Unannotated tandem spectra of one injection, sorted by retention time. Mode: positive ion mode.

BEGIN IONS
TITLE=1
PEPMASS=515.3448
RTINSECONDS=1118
189.0819 7
243.9348 8
252.8628 7
255.1594 9
298.0988 7
306.8912 7
314.9630 9
348.2834 7
377.3015 7
398.2923 8
450.2896 8
452.3869 8
459.4159 7
461.3633 8
490.3100 8
512.2736 10
513.3418 12
515.3511 100
END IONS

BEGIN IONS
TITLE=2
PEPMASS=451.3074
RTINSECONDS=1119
150.0640 94
151.0712 76
175.1552 86
224.0024 86
256.1877 73
309.2356 82
343.1472 69
356.2404 76
361.0198 69
380.0519 100
386.9977 69
393.2680 86
393.8643 82
397.3633 76
407.1959 74
409.3394 78
421.1783 86
449.2180 73
END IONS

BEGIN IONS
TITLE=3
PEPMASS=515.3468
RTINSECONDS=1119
158.9607 5
175.0314 5
226.9489 17
236.1773 5
241.1399 7
276.1510 5
277.2635 5
314.7939 6
362.9330 5
388.0125 5
451.3128 6
452.3153 5
455.3144 5
477.3086 5
489.7290 5
502.3714 5
513.3521 5
515.3545 100
END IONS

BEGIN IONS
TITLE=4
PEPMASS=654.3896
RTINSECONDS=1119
158.9593 11
173.0814 14
174.0926 8
261.1332 8
339.1989 7
362.9266 8
374.2000 7
451.3593 8
587.3832 8
610.2294 8
620.1718 14
620.4064 100
620.5294 8
620.9083 68
621.4178 29
621.9006 12
650.9206 8
651.1485 10
END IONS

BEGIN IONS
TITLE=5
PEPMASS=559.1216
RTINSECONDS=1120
82.0564 48
99.8633 48
173.1145 39
224.0711 49
226.9536 50
267.0102 42
267.1761 39
362.9299 49
379.7884 39
383.9578 39
427.8465 46
451.3174 62
451.4442 43
504.4617 52
539.6831 46
556.3255 60
557.2648 39
557.3661 100
END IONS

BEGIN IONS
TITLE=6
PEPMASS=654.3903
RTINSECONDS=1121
226.9523 11
270.9800 4
324.9137 4
366.7645 4
379.9241 4
619.2556 4
619.8848 4
620.2069 4
620.4092 100
620.9128 49
621.0548 4
621.2433 4
621.2830 4
621.4147 17
621.9199 9
651.1008 5
651.1507 4
651.4103 8
END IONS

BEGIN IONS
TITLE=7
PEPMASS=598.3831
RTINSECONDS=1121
142.1575 38
158.9709 29
165.1274 31
173.0800 59
175.1632 35
189.0494 35
217.1068 28
226.9560 100
257.9686 32
294.9342 31
329.2404 31
355.0696 31
362.9308 32
380.1957 32
397.2213 31
430.9108 60
548.3176 30
562.8936 38
END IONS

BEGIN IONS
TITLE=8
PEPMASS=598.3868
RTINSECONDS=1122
146.0957 7
184.1181 5
226.9505 5
232.1242 4
301.0866 4
333.1856 5
363.9157 4
410.7188 5
415.9509 5
465.2218 5
472.7945 5
483.7758 5
515.4005 4
555.4395 5
580.8810 5
587.4039 7
595.9294 6
598.3956 100
END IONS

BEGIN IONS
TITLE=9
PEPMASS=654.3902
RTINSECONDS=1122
90.9806 7
173.0801 15
226.9472 12
447.8997 13
455.4034 8
616.5157 8
619.4349 8
620.4095 100
620.9137 87
621.1341 8
621.2841 10
621.4078 48
621.4917 9
631.9037 9
632.4214 8
633.2826 8
651.1533 13
651.9420 8
END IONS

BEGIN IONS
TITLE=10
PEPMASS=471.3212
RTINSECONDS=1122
109.0996 63
129.9904 54
165.0126 54
184.8886 51
217.1100 78
226.9488 63
236.9799 58
265.9636 100
287.8087 67
293.7038 64
360.9980 63
387.2767 48
405.1271 49
409.2317 65
435.2731 61
468.3123 49
469.3298 64
469.3885 64
END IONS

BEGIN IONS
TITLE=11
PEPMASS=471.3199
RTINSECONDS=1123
56.9608 86
129.9723 52
129.9927 59
189.1811 55
207.1015 65
226.9504 65
265.9582 100
270.8523 74
270.9735 66
294.9980 68
320.8622 50
323.3162 58
324.0538 50
371.2422 70
428.3167 59
450.2743 55
469.3164 88
469.7218 58
END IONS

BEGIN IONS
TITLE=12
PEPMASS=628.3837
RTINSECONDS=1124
107.9675 22
155.1176 21
198.1352 23
225.0498 23
226.9557 22
244.1323 21
371.1025 78
388.8568 23
389.7915 22
480.2320 24
512.1227 21
598.2542 27
598.3995 100
598.8141 35
598.9004 61
624.3189 24
624.6229 23
625.6347 26
END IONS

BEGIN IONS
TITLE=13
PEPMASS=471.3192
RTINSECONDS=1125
101.1223 45
135.1185 53
184.8911 52
200.9550 54
211.9963 46
226.9534 100
265.9600 85
325.7072 68
327.2032 61
329.4103 57
356.2784 54
361.1980 51
401.1663 47
405.2028 49
415.1105 49
425.3308 73
451.3471 52
469.3341 98
END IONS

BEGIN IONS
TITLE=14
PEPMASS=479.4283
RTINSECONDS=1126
106.9480 23
125.1097 36
169.1440 24
178.1222 22
218.1020 23
227.1573 23
237.1572 25
250.1765 100
251.1773 35
266.1780 67
321.3249 72
408.3255 28
421.3622 38
437.2991 43
438.2966 45
445.3036 24
461.4225 82
462.4275 75
END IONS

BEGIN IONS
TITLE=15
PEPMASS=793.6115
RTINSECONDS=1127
66.0727 15
178.1271 15
192.1378 28
220.1615 15
221.1786 25
236.1611 29
248.1534 16
250.1777 71
265.9671 15
266.1737 14
362.2988 39
362.9326 14
406.2894 31
408.3088 100
408.4482 12
409.3138 46
599.9240 13
791.5156 13
END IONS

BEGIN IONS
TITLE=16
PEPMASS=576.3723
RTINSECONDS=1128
159.1189 42
189.0493 45
216.8662 46
270.9565 42
271.2350 42
279.7114 47
306.8951 44
391.2262 52
442.8773 50
507.3666 52
508.3893 100
537.3365 43
540.3535 47
540.8301 42
566.3931 43
573.1489 43
573.3960 80
573.8972 42
END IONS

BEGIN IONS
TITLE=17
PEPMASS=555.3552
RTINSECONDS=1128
147.1220 42
151.1519 43
173.0759 100
177.1178 47
203.0651 37
205.1170 43
226.9540 38
237.1909 37
255.0358 42
265.9549 43
283.2644 37
294.9460 37
308.0502 37
424.2980 50
444.5352 38
495.3482 94
498.3645 39
552.3153 57
END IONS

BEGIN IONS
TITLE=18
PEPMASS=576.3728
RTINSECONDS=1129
109.1037 46
158.9574 45
177.0940 48
177.1145 64
226.9520 49
249.1580 44
371.1554 61
482.2831 45
507.3645 71
508.1248 77
508.3689 51
509.3929 51
536.2851 49
539.3915 58
550.7434 45
573.3905 100
573.6254 50
574.4100 62
END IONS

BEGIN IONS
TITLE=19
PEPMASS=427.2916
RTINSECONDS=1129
68.0415 19
139.1082 18
165.0532 18
169.9240 18
189.1588 18
206.1998 17
222.1861 17
226.9523 100
238.7814 18
257.2369 19
266.1618 23
311.2935 21
324.9602 18
333.1013 20
366.1509 18
366.2308 18
411.3232 19
425.3818 33
END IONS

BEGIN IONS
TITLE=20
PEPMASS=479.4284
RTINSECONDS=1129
103.0568 23
113.0787 30
123.1147 22
179.1340 24
225.1481 47
241.2142 22
321.3282 79
394.2911 24
411.4886 29
421.3569 61
422.3426 22
435.3593 46
461.4282 100
462.4352 22
463.4297 40
474.7899 24
477.3957 27
477.4261 22
END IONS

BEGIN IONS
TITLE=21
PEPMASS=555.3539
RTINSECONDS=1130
140.9548 24
165.0712 24
217.1127 25
220.1764 23
231.2090 22
424.3093 20
451.3302 21
451.3683 21
457.3246 20
466.3305 20
495.3464 100
496.3502 47
497.3147 23
501.8992 29
502.8896 21
513.2980 21
551.8094 36
553.3936 21
END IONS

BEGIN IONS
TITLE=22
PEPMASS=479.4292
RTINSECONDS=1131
98.9881 24
125.1095 25
128.0348 22
136.1058 23
218.0992 21
225.1434 39
246.8732 23
288.7884 23
308.3510 24
319.3252 28
321.3197 36
421.3710 41
422.3477 24
439.2138 26
461.4298 100
462.4344 90
477.2743 45
477.3904 30
END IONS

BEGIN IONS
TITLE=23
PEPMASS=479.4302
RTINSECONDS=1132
100.9664 9
101.0404 9
125.1039 19
173.0782 9
195.0932 11
311.2029 12
321.3220 17
342.0060 9
365.2914 8
383.9935 10
421.3706 12
422.3501 11
423.3736 9
461.4319 45
462.4331 25
467.2060 9
477.4187 13
479.4364 100
END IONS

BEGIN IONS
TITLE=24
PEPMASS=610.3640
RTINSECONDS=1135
158.9633 10
178.1763 7
226.9495 15
283.2611 7
355.0710 8
403.1856 7
457.2859 7
541.4366 7
576.1929 8
576.2359 8
576.3862 100
576.4605 7
576.8848 98
577.3865 13
577.4549 8
577.8885 26
587.9913 8
607.5431 8
END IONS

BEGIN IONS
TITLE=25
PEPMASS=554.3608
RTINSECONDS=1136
173.0787 23
226.9584 19
309.1869 20
315.2534 20
399.8040 19
418.0434 20
424.2977 26
451.3512 24
465.3419 40
476.8135 19
495.3452 100
496.3478 69
509.5035 21
543.8758 28
551.3560 28
551.3901 20
551.8978 20
552.3926 21
END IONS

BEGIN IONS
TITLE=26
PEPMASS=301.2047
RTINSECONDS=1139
63.9879 47
98.0931 34
114.9427 35
151.0641 41
169.0355 34
187.1961 41
195.1293 41
237.0166 44
257.1352 39
257.2472 34
258.2503 36
273.0545 39
275.1371 34
275.2461 41
283.1751 100
285.2817 44
288.8631 44
293.9254 41
END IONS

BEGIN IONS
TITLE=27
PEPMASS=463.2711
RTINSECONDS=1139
121.1025 37
122.0967 29
134.0979 31
226.8777 29
293.1172 29
329.7213 28
355.2280 49
376.2055 30
381.1593 27
388.3701 34
393.2096 100
393.3044 28
394.2048 31
398.2419 26
442.1054 31
445.2622 31
461.2675 28
461.3566 26
END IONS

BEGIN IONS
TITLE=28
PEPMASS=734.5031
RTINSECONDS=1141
99.0456 44
111.1087 49
217.1039 82
236.1494 51
252.8763 40
318.2355 40
410.3275 43
447.3058 43
459.9039 42
465.2891 41
474.3806 99
475.3887 45
498.3748 100
531.3336 44
535.4568 47
581.3895 43
646.5187 41
732.5696 62
END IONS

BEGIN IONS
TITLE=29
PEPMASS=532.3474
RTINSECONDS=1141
136.1060 39
177.1114 48
196.2068 37
217.1247 43
295.1073 41
312.0074 41
359.9889 43
395.2251 44
447.2511 43
464.1564 39
464.2850 38
465.3002 39
492.1291 48
506.3954 45
529.3524 100
529.4368 38
530.3939 47
530.4661 73
END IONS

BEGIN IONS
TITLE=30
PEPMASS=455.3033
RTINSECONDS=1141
111.9410 7
141.1346 7
172.0898 17
173.0703 8
189.0147 9
301.2144 10
319.3273 7
371.1769 9
373.4043 9
385.1918 7
400.3340 7
450.4601 7
452.2938 11
452.4222 7
452.4900 8
453.2258 7
453.3810 12
455.3060 100
END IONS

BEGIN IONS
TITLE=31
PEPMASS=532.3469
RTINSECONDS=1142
147.1127 37
226.9544 74
243.1537 39
250.1848 69
328.7247 50
359.3586 39
369.1246 44
395.7279 41
396.9563 37
397.2061 43
447.2807 38
496.8206 100
508.7363 43
529.3157 44
529.3702 83
529.8300 43
530.3707 46
530.5357 39
END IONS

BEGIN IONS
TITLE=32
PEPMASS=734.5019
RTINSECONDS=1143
217.1080 100
218.1052 74
226.9508 94
236.1519 87
305.2484 34
430.9054 35
474.2400 32
474.3818 98
480.3727 39
498.3793 49
589.3828 39
596.5316 33
645.5268 38
669.4150 35
716.5406 45
731.4775 33
731.5671 54
732.5259 54
END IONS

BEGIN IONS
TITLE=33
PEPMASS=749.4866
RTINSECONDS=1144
120.9710 26
151.1105 29
226.9496 40
283.1743 26
302.9889 27
304.1749 23
471.4182 25
488.3961 33
507.0627 24
564.8365 23
586.4583 24
609.3849 25
709.3842 100
710.3877 95
710.7096 27
711.3711 77
712.3766 42
713.7692 26
END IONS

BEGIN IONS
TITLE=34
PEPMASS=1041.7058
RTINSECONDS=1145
158.9612 33
218.9266 22
226.9500 100
230.0490 23
242.9220 21
248.1672 20
333.9423 25
362.9332 30
430.9208 19
511.9521 21
541.3879 20
634.8775 27
679.1591 19
740.4977 21
770.8625 29
838.8313 24
906.8312 47
939.3304 21
END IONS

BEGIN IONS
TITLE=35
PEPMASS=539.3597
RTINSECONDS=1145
121.9299 40
129.9882 65
160.2085 35
282.2782 59
326.3084 36
365.3302 36
402.6718 36
404.9156 37
469.2982 45
479.3563 100
480.3541 79
481.3517 41
491.3224 38
492.3629 37
515.3849 50
521.3520 38
523.3726 38
537.3556 46
END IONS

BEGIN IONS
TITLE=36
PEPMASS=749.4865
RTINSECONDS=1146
136.1224 25
139.1156 30
141.0071 25
189.1703 28
211.0010 27
217.1140 26
226.9523 53
227.9525 26
270.9803 24
344.1335 30
362.9287 24
507.3369 26
659.5399 26
681.6192 30
709.3753 100
710.3879 58
711.3762 33
747.5298 37
END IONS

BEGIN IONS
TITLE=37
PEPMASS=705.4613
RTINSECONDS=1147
57.0510 16
158.9643 46
175.0872 17
223.1014 19
226.9506 100
265.9616 27
279.0369 17
280.1918 16
294.9230 16
296.9911 20
362.9270 21
430.9129 85
447.3778 16
532.3646 21
566.8948 17
635.4667 23
659.4120 21
703.5782 19
END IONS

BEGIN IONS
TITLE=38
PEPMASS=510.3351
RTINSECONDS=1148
144.0794 79
155.0877 74
172.1184 93
199.1224 76
226.9525 100
308.9421 74
374.2122 76
440.7921 88
441.1223 78
441.2941 96
444.2672 79
461.1037 88
471.3577 74
484.4848 81
492.3760 79
499.8523 79
508.5286 75
508.5572 97
END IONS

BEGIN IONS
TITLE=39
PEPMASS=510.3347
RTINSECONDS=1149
68.9245 38
181.0442 40
226.9517 61
247.0674 45
297.1555 38
306.8992 56
308.8934 37
336.9199 43
358.2653 40
371.1721 100
373.9777 49
441.2957 68
463.9936 38
467.3397 47
474.2940 45
484.3451 47
499.8582 83
507.8564 39
END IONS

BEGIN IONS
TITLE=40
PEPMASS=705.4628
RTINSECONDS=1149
136.0648 24
179.1158 25
217.1038 37
226.9482 100
227.9613 25
229.1077 26
265.9633 39
313.0702 29
362.9206 36
427.3821 29
430.9175 92
465.2206 24
535.4662 24
555.3776 27
566.8948 34
639.4934 31
645.3555 23
694.0053 24
END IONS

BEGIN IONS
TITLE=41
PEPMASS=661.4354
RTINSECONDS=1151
90.9768 49
136.0572 44
158.9686 45
173.0788 57
206.0630 46
217.1066 100
226.9505 46
307.1222 51
329.3310 49
495.2471 57
510.3454 49
521.8334 48
543.5468 51
592.6006 49
617.4547 46
623.4137 49
659.4504 47
659.5147 79
END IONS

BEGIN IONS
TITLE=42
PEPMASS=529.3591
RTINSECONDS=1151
217.1087 44
225.0436 41
226.9511 91
250.7979 49
277.1513 44
327.2166 60
461.3549 41
463.1927 72
491.3080 41
496.8464 45
509.3591 48
514.4713 52
521.8625 45
522.3746 44
526.0704 49
526.2911 100
526.8224 40
527.3380 44
END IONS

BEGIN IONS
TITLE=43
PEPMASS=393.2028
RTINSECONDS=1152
112.8460 35
113.1317 29
147.0810 38
158.9583 30
208.0302 38
226.9602 31
238.9137 34
256.0253 34
311.1075 30
323.1530 33
325.1288 30
327.1562 31
327.2230 100
330.2595 29
350.1734 37
375.3068 29
391.2145 31
391.3129 62
END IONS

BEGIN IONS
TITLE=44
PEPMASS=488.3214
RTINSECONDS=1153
109.0869 63
145.1419 67
175.0947 53
177.1099 60
217.1056 60
221.0601 55
226.9475 52
263.1248 68
265.1627 68
352.8953 57
362.9322 100
410.3675 60
425.1499 52
441.2764 59
471.2923 64
478.3268 53
485.3369 92
486.3480 97
END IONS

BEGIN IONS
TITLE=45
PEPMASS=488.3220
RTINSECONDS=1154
150.1355 21
167.1873 15
184.8880 16
226.9477 18
269.2226 18
276.9385 17
278.1488 22
303.1406 15
303.9243 17
349.1877 40
354.1021 16
417.1560 18
447.0141 18
447.2666 17
451.3547 17
485.3464 100
485.4041 18
486.3511 41
END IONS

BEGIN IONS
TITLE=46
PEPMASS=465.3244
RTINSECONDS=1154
82.0959 32
155.1072 35
164.0981 31
243.2119 40
251.0747 38
252.0901 59
252.2619 38
306.1316 32
309.9918 33
352.1012 42
395.2121 33
405.3157 33
418.2739 37
445.2639 42
447.4097 37
447.8014 31
463.2775 100
463.3461 51
END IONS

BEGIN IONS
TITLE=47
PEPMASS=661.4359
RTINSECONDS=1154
173.0736 34
186.1269 11
200.9518 10
217.1057 89
250.1389 11
261.1266 13
306.1804 11
308.2701 10
313.9784 11
510.8495 10
511.3372 10
516.3044 11
585.5945 11
616.4693 10
658.3060 12
658.4387 18
658.6328 13
661.4453 100
END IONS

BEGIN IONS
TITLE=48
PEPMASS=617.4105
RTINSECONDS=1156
129.9923 13
158.9732 11
173.0044 10
173.0789 100
174.0845 11
217.1103 15
230.9273 12
335.1967 13
401.8197 10
500.1565 10
554.4112 11
575.9872 12
613.4095 11
613.8987 12
614.3859 17
614.9830 11
615.4498 14
615.5217 11
END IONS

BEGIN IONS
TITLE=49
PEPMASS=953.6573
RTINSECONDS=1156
99.0611 34
211.0000 39
226.9522 100
362.9289 40
411.3305 37
430.9305 40
465.3375 55
466.3419 37
468.3406 41
522.6459 35
561.2456 38
564.2579 35
625.3364 38
658.8367 39
814.5065 52
951.2762 36
951.8326 48
951.9762 39
END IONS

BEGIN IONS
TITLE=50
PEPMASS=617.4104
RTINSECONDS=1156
102.0508 7
130.8969 8
158.9655 7
164.0340 9
173.0778 100
202.9939 7
217.1037 12
270.9692 8
341.3131 8
344.1429 7
420.0714 7
451.0247 8
465.3260 9
526.0139 9
558.5376 7
574.8694 9
614.5064 8
617.4191 97
END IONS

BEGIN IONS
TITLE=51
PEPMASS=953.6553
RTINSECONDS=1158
158.9617 44
219.1018 27
226.9494 66
294.9352 24
352.8782 26
411.1286 26
465.3294 100
466.3353 37
479.3058 25
498.3014 25
498.9192 26
509.3584 40
527.3750 25
540.5236 26
608.9851 29
814.5153 36
949.7344 29
951.6944 43
END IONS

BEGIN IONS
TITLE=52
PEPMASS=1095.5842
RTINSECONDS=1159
226.9532 100
229.0621 35
243.9390 31
305.1577 33
352.8976 45
362.9247 42
367.0503 41
382.2981 31
412.8707 36
441.3224 38
456.8562 41
465.3382 68
538.3290 37
541.0987 31
616.5837 34
817.3699 86
826.5926 34
1093.7784 36
END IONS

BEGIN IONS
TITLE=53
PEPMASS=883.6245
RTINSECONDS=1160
217.1075 26
218.1020 7
226.9530 12
261.1559 8
362.9207 7
404.9528 7
441.2974 11
456.2991 7
463.3112 7
465.3360 100
466.3364 76
467.3285 17
527.1932 8
606.2291 11
738.4436 8
814.5032 7
814.5491 8
881.5789 8
END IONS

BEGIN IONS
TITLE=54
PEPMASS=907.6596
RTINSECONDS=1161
134.0241 4
226.9497 10
294.9377 6
350.7625 3
357.0905 3
362.9252 5
430.9167 5
465.3339 100
466.3414 31
469.3375 4
498.9019 4
553.2092 4
566.8962 7
634.8799 4
702.8744 3
770.8614 3
905.6757 5
905.8260 4
END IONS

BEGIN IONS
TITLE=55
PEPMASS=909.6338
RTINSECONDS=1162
226.9496 18
311.9325 4
362.9237 11
386.1167 4
430.9181 6
441.2901 4
465.3300 61
466.3368 27
467.3385 5
566.8768 7
592.0464 4
598.4125 4
627.2842 4
770.8472 5
906.5471 4
907.6671 18
907.7494 4
909.6439 100
END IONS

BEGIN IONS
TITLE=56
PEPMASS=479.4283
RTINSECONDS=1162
166.0875 16
167.0663 8
171.0255 8
174.0818 8
235.1259 8
249.1450 8
263.1146 9
274.1763 8
296.1915 8
321.3224 8
322.3265 19
360.2066 9
441.2982 34
441.3575 9
461.4239 41
462.4325 20
477.3340 8
479.4312 100
END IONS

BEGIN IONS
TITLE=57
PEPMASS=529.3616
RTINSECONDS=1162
49.9109 8
222.0967 5
226.9522 10
230.0779 4
336.9185 5
358.2337 6
362.9202 4
465.3308 12
496.2997 5
496.8009 5
497.3068 5
509.3674 6
526.2957 4
526.3380 5
526.3779 9
527.3921 5
527.4299 5
529.3684 100
END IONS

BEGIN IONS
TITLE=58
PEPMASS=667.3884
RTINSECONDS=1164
107.9692 49
127.0388 47
190.9312 43
193.1183 52
226.9487 64
249.1013 47
283.2776 42
385.9646 41
395.0144 40
407.2026 65
408.1963 44
430.9218 42
537.3025 81
538.3030 100
539.3140 41
664.4600 47
664.9355 69
665.4257 55
END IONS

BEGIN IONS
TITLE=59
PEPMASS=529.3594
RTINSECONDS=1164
147.0664 62
158.9707 85
213.9507 71
226.9501 100
227.9517 79
300.1540 62
389.3779 69
427.2697 65
427.3068 76
443.3355 71
464.3649 71
465.2221 63
465.3287 97
483.3629 90
487.4103 63
497.3561 65
509.4668 69
511.3836 68
END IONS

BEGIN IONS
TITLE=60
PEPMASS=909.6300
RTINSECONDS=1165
80.0354 31
158.9663 25
193.1023 27
216.9253 24
226.9536 100
228.9571 40
267.2090 25
315.1372 25
362.9315 37
371.1641 27
430.9147 36
431.2875 24
437.1846 24
465.3441 60
496.3637 24
634.8820 37
673.4745 28
770.8687 31
END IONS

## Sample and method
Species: Peltigera hymenina (lichen)
Acquired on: maXis
Sample: extract: 50:50 acetonitrile/water; material: lichen surface scrape; method: UHPLC C18, Maxis Q-TOF, positive ESI
Study: Peltigera sp Lichen Average Surface Scrape
